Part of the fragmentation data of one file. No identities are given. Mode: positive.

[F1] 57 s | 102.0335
61.0071;100
70.0123;15

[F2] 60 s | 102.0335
61.0071;100
70.0123;14
102.0335;3
56.9645;3
98.0253;3
61.0395;2

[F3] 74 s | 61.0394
61.0071;100
61.0394;18

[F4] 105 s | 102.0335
61.0071;100
70.0124;15

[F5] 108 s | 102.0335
61.0071;100
70.0124;17
102.0336;4
98.0254;4
56.9646;3
75.0102;2

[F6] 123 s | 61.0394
61.0394;100
54.4968;4
51.5999;3

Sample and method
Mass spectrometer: LTQ Orbitrap Discovery (Thermo Scientific)
Study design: Reference compound standards were analysed by LC-MS or flow injection in positive ion mode to build a library for annotating the human adult urinary metabolome.
Material: standard: Tryptamine
Run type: standard
Project: MetaboLights MTBLS20 - GNPS Annotation of the human adult urinary metabolome and metabolite identification using ultra high performance liquid chromatography coupled to a LTQ-Orbitrap mass spectrometer
Keywords: Homo sapiens
